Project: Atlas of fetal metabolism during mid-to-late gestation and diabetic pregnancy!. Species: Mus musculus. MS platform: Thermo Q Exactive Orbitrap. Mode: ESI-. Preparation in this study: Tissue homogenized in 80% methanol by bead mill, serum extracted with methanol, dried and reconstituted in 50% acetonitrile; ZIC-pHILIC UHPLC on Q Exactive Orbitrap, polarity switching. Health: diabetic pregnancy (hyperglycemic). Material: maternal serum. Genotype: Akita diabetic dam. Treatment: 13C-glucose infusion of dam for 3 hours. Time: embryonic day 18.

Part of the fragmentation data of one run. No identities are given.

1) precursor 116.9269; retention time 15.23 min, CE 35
strong (>30%): 60.992 116.927
medium (5-30%): 72.968 73.028 99.924
weak (<5%): 59.012 60.034 64.021 99.006

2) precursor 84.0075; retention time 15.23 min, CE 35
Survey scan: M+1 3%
strong (>30%): 64.097 70.416 75.772 82.121

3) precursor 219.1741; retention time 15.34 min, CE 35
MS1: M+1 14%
strong (>30%): 219.174
weak (<5%): 78.957

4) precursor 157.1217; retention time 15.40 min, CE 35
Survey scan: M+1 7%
strong (>30%): 157.122
medium (5-30%): 78.957 113.059 134.971
weak (<5%): 76.082 86.023 149.159

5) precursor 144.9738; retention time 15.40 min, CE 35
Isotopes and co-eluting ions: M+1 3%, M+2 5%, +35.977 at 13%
strong (>30%): 56.994
medium (5-30%): 60.992 83.049 99.041 100.984
weak (<5%): 50.993 71.048 101.059 129.970

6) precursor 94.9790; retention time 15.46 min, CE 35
strong (>30%): 76.968 94.979

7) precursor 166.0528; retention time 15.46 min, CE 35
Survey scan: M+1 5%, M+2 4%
strong (>30%): 79.956 166.053
medium (5-30%): 68.994 122.966 140.976
weak (<5%): 56.994 60.992 80.964

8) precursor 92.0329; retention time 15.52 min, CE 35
strong (>30%): 92.033
medium (5-30%): 63.360 71.670 73.010 75.989
weak (<5%): 53.676 63.536 71.264

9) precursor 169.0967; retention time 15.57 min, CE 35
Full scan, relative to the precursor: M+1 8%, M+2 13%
strong (>30%): 169.096
medium (5-30%): 108.969 125.096 142.123

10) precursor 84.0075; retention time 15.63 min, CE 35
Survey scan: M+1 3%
strong (>30%): 50.178 50.482 51.900 54.516

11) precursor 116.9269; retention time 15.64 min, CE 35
strong (>30%): 60.992 72.968 116.927
medium (5-30%): 73.028 99.924
weak (<5%): 57.033 71.048 82.898

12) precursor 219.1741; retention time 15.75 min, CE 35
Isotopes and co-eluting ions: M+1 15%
strong (>30%): 219.174
weak (<5%): 219.094 219.139 219.219 219.266

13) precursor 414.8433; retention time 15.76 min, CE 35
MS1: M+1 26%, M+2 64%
strong (>30%): 414.843
medium (5-30%): 69.079 166.053 292.914 352.881

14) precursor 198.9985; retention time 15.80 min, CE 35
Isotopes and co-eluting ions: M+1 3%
strong (>30%): 128.995
medium (5-30%): 58.992 68.994 146.986 154.958
weak (<5%): 78.958 180.955

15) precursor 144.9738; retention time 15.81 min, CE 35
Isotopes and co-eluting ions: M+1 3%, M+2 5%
strong (>30%): 56.994
medium (5-30%): 60.992 83.049 100.984 101.059
weak (<5%): 61.987 99.041

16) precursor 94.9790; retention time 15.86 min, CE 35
strong (>30%): 76.968 94.979

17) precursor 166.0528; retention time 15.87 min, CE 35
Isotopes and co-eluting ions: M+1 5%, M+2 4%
strong (>30%): 79.956 166.053
medium (5-30%): 60.992 68.994 122.966 140.976
weak (<5%): 56.994 80.964 96.987 122.031

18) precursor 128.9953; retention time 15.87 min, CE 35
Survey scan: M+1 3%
strong (>30%): 58.992 68.994 128.995
medium (5-30%): 85.028
weak (<5%): 69.948 80.012 85.065 91.102

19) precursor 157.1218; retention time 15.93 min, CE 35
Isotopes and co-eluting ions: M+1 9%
strong (>30%): 157.122
medium (5-30%): 78.957 113.059 134.971
weak (<5%): 74.023

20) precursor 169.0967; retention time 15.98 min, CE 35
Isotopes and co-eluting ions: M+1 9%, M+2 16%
strong (>30%): 169.097
medium (5-30%): 71.012 87.007 125.096 142.122

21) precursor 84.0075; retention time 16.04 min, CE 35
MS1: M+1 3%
strong (>30%): 50.828 63.837

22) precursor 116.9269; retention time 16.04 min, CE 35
strong (>30%): 60.992 116.927
medium (5-30%): 72.968 73.028 99.924
weak (<5%): 59.012

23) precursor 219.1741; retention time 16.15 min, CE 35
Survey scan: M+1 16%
strong (>30%): 219.174
weak (<5%): 219.081 219.140 219.151 219.212 219.218 219.255

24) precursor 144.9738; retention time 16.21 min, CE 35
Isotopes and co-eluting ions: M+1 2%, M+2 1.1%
strong (>30%): 56.994
medium (5-30%): 60.992 100.984
weak (<5%): 99.041

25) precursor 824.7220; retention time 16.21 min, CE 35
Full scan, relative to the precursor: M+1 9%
strong (>30%): 506.831 612.796 718.757
medium (5-30%): 73.062 104.085 171.048 188.938 190.052 202.989 400.864 513.608 653.618 767.797

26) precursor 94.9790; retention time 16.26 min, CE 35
strong (>30%): 76.968 94.979

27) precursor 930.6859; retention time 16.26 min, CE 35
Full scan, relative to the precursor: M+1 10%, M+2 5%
strong (>30%): 612.791 718.761 824.727
medium (5-30%): 115.144 188.937 451.152 636.249 787.612

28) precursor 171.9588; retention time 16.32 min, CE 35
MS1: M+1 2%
strong (>30%): 65.995 154.946 154.959
medium (5-30%): 85.932 111.080

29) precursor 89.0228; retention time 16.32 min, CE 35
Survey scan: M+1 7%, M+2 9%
strong (>30%): 89.023
weak (<5%): 57.033 59.012 71.012 73.010

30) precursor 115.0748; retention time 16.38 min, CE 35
strong (>30%): 59.984 71.012 115.075
medium (5-30%): 56.994 59.012 68.994 71.049 74.068 79.043 83.046

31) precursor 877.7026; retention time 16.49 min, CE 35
strong (>30%): 91.245
medium (5-30%): 62.586 66.579 83.267 116.300 131.756 180.650 200.750

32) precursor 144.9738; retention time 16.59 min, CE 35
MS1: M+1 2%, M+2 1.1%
strong (>30%): 56.994
medium (5-30%): 60.992 100.984

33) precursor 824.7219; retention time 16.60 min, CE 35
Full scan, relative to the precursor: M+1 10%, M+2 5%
strong (>30%): 506.831 612.794
medium (5-30%): 68.090 71.025 384.273 400.867 452.356 605.868 636.787 718.761 739.642

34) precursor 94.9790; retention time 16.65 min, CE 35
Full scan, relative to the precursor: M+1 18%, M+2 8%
strong (>30%): 76.968 94.979

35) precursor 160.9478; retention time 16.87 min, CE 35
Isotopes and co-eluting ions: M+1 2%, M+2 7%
strong (>30%): 60.992 72.968
medium (5-30%): 116.958

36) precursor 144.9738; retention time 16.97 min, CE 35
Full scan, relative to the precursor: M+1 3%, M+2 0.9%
strong (>30%): 56.994
medium (5-30%): 60.992 100.984
weak (<5%): 99.041

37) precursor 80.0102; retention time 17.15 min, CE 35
strong (>30%): 50.513 51.449 57.773 71.932

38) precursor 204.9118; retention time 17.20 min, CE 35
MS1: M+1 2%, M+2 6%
strong (>30%): 56.994 204.912
medium (5-30%): 59.984 72.968 114.963
weak (<5%): 82.974 130.937

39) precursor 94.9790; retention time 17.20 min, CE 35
strong (>30%): 76.968 94.979

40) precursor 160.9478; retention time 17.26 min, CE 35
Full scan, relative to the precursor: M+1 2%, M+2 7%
strong (>30%): 60.992 72.968
medium (5-30%): 116.958
